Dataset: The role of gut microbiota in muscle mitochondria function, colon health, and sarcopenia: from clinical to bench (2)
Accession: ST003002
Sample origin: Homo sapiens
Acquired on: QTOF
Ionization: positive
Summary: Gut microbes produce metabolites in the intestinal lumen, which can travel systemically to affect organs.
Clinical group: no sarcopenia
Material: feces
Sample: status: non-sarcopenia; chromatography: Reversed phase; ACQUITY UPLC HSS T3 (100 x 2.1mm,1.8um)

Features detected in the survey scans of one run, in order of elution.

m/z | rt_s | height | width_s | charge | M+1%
187.065 | 359 | 2.8e2 | 6 | - | -
331.165 | 360 | 6.9e2 | 3 | - | -
186.118 | 360 | 3.7e2 | 11 | - | -
332.171 | 360 | 3.3e2 | 2 | - | -
397.228 | 363 | 8.4e2 | 3 | - | -
363.191 | 364 | 1.1e3 | 3 | - | -
341.193 | 364 | 3.8e2 | 35 | - | -
381.311 | 364 | 1.1e3 | 6 | - | -
95.049 | 364 | 3.1e2 | 5 | - | -
349.198 | 365 | 5.5e2 | 145 | - | -
354.264 | 366 | 3.4e2 | 2 | - | -
385.342 | 366 | 3.9e2 | 2 | - | -
346.258 | 367 | 3.2e2 | 5 | - | -
99.980 | 367 | 2.8e2 | 2 | - | -
338.967 | 368 | 5.7e2 | 41 | - | -
311.221 | 368 | 4.6e2 | 21 | - | -
263.128 | 369 | 1.1e3 | 2 | - | -
223.170 | 369 | 5.5e2 | 96 | - | -
241.180 | 369 | 5.4e2 | 31 | - | -
157.975 | 369 | 4.3e2 | 34 | - | -
303.120 | 369 | 6.0e2 | 2 | - | -
293.172 | 369 | 3.7e2 | 30 | - | -
394.343 | 370 | 4.0e2 | 3 | - | -
247.169 | 370 | 3.3e2 | 3 | - | -
301.154 | 371 | 6.3e2 | 9 | - | -
145.123 | 373 | 5.3e2 | 6 | - | -
517.243 | 373 | 3.1e2 | 2 | - | -
385.114 | 374 | 4.8e2 | 3 | - | -
306.086 | 374 | 3.6e2 | 3 | - | -
461.253 | 375 | 8.1e2 | 3 | - | -
483.234 | 375 | 4.8e2 | 2 | - | -
250.112 | 376 | 7.2e2 | 3 | - | -
256.263 | 381 | 4.6e2 | 6 | - | -
271.096 | 382 | 4.7e2 | 2 | - | -
283.190 | 383 | 3.1e2 | 17 | - | -
318.227 | 384 | 3.9e2 | 15 | - | -
406.353 | 385 | 1.1e3 | 3 | - | -
269.211 | 385 | 3.1e2 | 2 | - | -
504.156 | 385 | 5.1e2 | 2 | - | -
296.230 | 385 | 3.1e2 | 3 | - | -
281.173 | 386 | 3.1e2 | 5 | - | -
290.269 | 387 | 4.2e2 | 2 | - | -
209.154 | 387 | 3.7e2 | 10 | - | -
227.164 | 388 | 3.8e2 | 8 | - | -
267.195 | 388 | 3.6e2 | 14 | - | -
473.216 | 389 | 9.5e2 | 3 | - | -
360.237 | 389 | 3.1e2 | 17 | - | -
511.171 | 389 | 8.0e2 | 2 | - | -
418.212 | 389 | 3.4e2 | 3 | - | -
341.193 | 390 | 2.7e2 | 5 | - | -
107.070 | 390 | 4.1e2 | 30 | - | -
281.173 | 391 | 3.6e2 | 8 | - | -
296.229 | 391 | 2.8e2 | 4 | - | -
319.190 | 392 | 3.8e2 | 9 | - | -
272.258 | 392 | 3.7e2 | 2 | - | -
263.162 | 392 | 7.1e2 | 14 | - | -
249.146 | 392 | 2.7e2 | 8 | - | -
420.228 | 396 | 9.2e2 | 4 | - | -
474.355 | 396 | 3.9e2 | 3 | - | -
109.101 | 397 | 5.3e2 | 12 | - | -
95.086 | 398 | 8.7e2 | 14 | - | -
211.170 | 398 | 7.5e2 | 8 | - | -
266.152 | 398 | 3.8e2 | 5 | - | -
423.321 | 398 | 3.4e2 | 2 | - | -
193.159 | 398 | 8.1e2 | 8 | - | -
81.070 | 398 | 6.3e2 | 12 | - | -
313.237 | 399 | 6.0e2 | 14 | - | -
175.148 | 399 | 6.0e2 | 10 | - | -
279.093 | 399 | 5.2e2 | 2 | - | -
325.200 | 399 | 2.7e2 | 5 | - | -
533.380 | 400 | 8.4e2 | 3 | - | -
130.160 | 401 | 4.1e2 | 51 | - | -
296.231 | 401 | 2.9e2 | 4 | - | -
328.248 | 402 | 8.1e2 | 56 | - | -
158.154 | 402 | 6.9e2 | 3 | - | -
241.179 | 402 | 6.5e2 | 36 | - | -
283.190 | 402 | 3.1e2 | 8 | - | -
256.263 | 404 | 4.8e2 | 3 | - | -
321.169 | 405 | 3.2e2 | 2 | - | -
356.279 | 406 | 3.2e2 | 3 | - | -
281.172 | 406 | 4.0e2 | 9 | - | -
347.183 | 406 | 2.7e2 | 7 | - | -
316.284 | 407 | 8.6e2 | 4 | - | -
364.269 | 407 | 3.2e2 | 10 | - | -
492.331 | 408 | 5.0e2 | 3 | - | -
409.256 | 408 | 4.8e2 | 2 | - | -
369.224 | 410 | 3.7e2 | 17 | - | -
229.139 | 411 | 4.4e2 | 34 | - | -
97.065 | 412 | 4.4e2 | 3 | - | -
316.284 | 414 | 1.0e3 | 4 | - | -
277.178 | 414 | 5.8e2 | 26 | - | -
295.189 | 414 | 3.3e2 | 2 | - | -
267.196 | 415 | 2.6e2 | 4 | - | -
351.214 | 418 | 1.0e3 | 64 | - | -
283.190 | 419 | 3.1e2 | 3 | - | -
107.070 | 420 | 3.2e2 | 14 | - | -
261.101 | 423 | 3.0e2 | 5 | - | -
253.216 | 423 | 6.0e2 | 37 | - | -
369.224 | 423 | 4.4e2 | 38 | - | -
364.269 | 424 | 4.0e2 | 12 | - | -
275.200 | 424 | 3.3e2 | 6 | - | -
346.259 | 425 | 8.3e2 | 48 | - | -
280.263 | 425 | 5.3e2 | 3 | - | -
237.185 | 425 | 3.2e2 | 15 | - | -
311.221 | 425 | 6.3e2 | 46 | - | -
95.086 | 425 | 3.2e2 | 19 | - | -
293.210 | 426 | 1.1e3 | 63 | - | -
240.987 | 426 | 2.5e2 | 5 | - | -
229.140 | 427 | 3.2e2 | 38 | - | -
94.041 | 428 | 3.9e2 | 84 | - | -
447.318 | 429 | 4.0e2 | 2 | - | -
817.453 | 429 | 3.1e2 | 2 | - | -
310.274 | 429 | 5.2e2 | 2 | - | -
255.195 | 430 | 3.9e2 | 48 | - | -
337.234 | 430 | 4.2e2 | 13 | - | -
280.264 | 431 | 4.6e2 | 5 | - | -
464.164 | 432 | 5.2e2 | 2 | - | -
318.300 | 433 | 7.9e2 | 4 | - | -
323.183 | 436 | 3.6e2 | 14 | - | -
258.279 | 437 | 8.0e2 | 5 | - | -
305.173 | 438 | 6.6e2 | 4 | - | -
369.347 | 438 | 4.2e2 | 5 | - | -
107.070 | 438 | 3.3e2 | 11 | - | -
237.184 | 438 | 2.6e2 | 4 | - | -
281.247 | 438 | 2.5e2 | 4 | - | -
390.357 | 439 | 1.1e3 | 4 | - | -
288.290 | 439 | 5.1e2 | 13 | - | -
240.987 | 440 | 3.6e2 | 11 | - | -
119.085 | 441 | 1.1e3 | 3 | - | -
453.166 | 441 | 1.1e3 | 3 | - | -
460.269 | 441 | 4.3e2 | 2 | - | -
307.189 | 441 | 3.4e2 | 16 | - | -
281.138 | 442 | 3.1e2 | 2 | - | -
337.235 | 443 | 3.0e2 | 5 | - | -
443.287 | 445 | 7.0e2 | 3 | - | -
330.264 | 445 | 5.0e2 | 5 | - | -
327.008 | 445 | 3.4e2 | 3 | - | -
421.306 | 445 | 3.1e2 | 2 | - | -
335.219 | 445 | 1.1e3 | 27 | - | -
329.005 | 445 | 4.4e2 | 3 | - | -
286.237 | 445 | 3.3e2 | 28 | - | -
262.982 | 446 | 6.9e2 | 125 | - | -
338.967 | 447 | 6.5e2 | 93 | - | -
237.185 | 447 | 3.1e2 | 4 | - | -
353.229 | 447 | 3.1e2 | 10 | - | -
321.240 | 448 | 3.8e2 | 10 | - | -
269.211 | 449 | 1.1e3 | 17 | - | -
281.247 | 449 | 5.4e2 | 8 | - | -
240.987 | 449 | 2.7e2 | 7 | - | -
89.060 | 449 | 3.6e2 | 17 | - | -
323.184 | 450 | 3.0e2 | 3 | - | -
297.242 | 450 | 2.9e2 | 7 | - | -
581.238 | 450 | 1.0e3 | 3 | 1 | 53
251.201 | 450 | 5.8e2 | 18 | - | -
517.350 | 450 | 4.3e2 | 6 | - | -
291.193 | 451 | 1.0e3 | 31 | - | -
337.235 | 451 | 3.8e2 | 5 | - | -
319.225 | 452 | 2.8e2 | 6 | - | -
80.948 | 452 | 3.4e2 | 18 | - | -
675.540 | 454 | 7.7e2 | 3 | 1 | 50
407.301 | 455 | 6.5e2 | 3 | - | -
434.312 | 455 | 4.7e2 | 2 | - | -
789.464 | 455 | 3.5e2 | 2 | - | -
474.226 | 455 | 7.5e2 | 3 | - | -
94.041 | 455 | 3.4e2 | 32 | - | -
441.226 | 457 | 7.9e2 | 2 | - | -
459.237 | 457 | 6.4e2 | 3 | - | -
346.259 | 458 | 5.3e2 | 6 | - | -
251.201 | 458 | 7.6e2 | 6 | - | -
517.349 | 458 | 5.1e2 | 5 | - | -
81.070 | 458 | 3.2e2 | 2 | - | -
228.196 | 458 | 2.8e2 | 3 | - | -
295.226 | 459 | 7.7e2 | 6 | - | -
532.363 | 459 | 3.3e2 | 2 | - | -
269.211 | 459 | 1.1e3 | 7 | - | -
426.260 | 459 | 5.9e2 | 2 | - | -
311.221 | 460 | 4.6e2 | 58 | - | -
349.199 | 460 | 2.8e2 | 6 | - | -
328.248 | 461 | 5.0e2 | 29 | - | -
207.159 | 462 | 2.5e2 | 3 | - | -
714.493 | 463 | 4.2e2 | 3 | - | -
446.253 | 464 | 9.8e2 | 5 | - | -
107.086 | 464 | 6.9e2 | 4 | - | -
397.200 | 464 | 5.3e2 | 3 | - | -
846.440 | 464 | 6.3e2 | 2 | - | -
295.117 | 464 | 5.1e2 | 3 | - | -
751.436 | 465 | 4.4e2 | 2 | - | -
77.039 | 465 | 3.7e2 | 3 | - | -
309.205 | 467 | 5.2e2 | 47 | - | -
291.193 | 469 | 1.0e3 | 15 | - | -
346.259 | 469 | 4.0e2 | 25 | - | -
229.141 | 470 | 2.8e2 | 13 | - | -
337.235 | 471 | 9.6e2 | 5 | - | -
159.969 | 474 | 2.6e2 | 4 | - | -
89.060 | 474 | 3.5e2 | 5 | - | -
349.198 | 475 | 3.4e2 | 6 | - | -
186.119 | 475 | 2.6e2 | 5 | - | -
453.167 | 477 | 7.9e2 | 3 | - | -
851.394 | 477 | 4.8e2 | 2 | - | -
80.948 | 477 | 3.8e2 | 22 | - | -
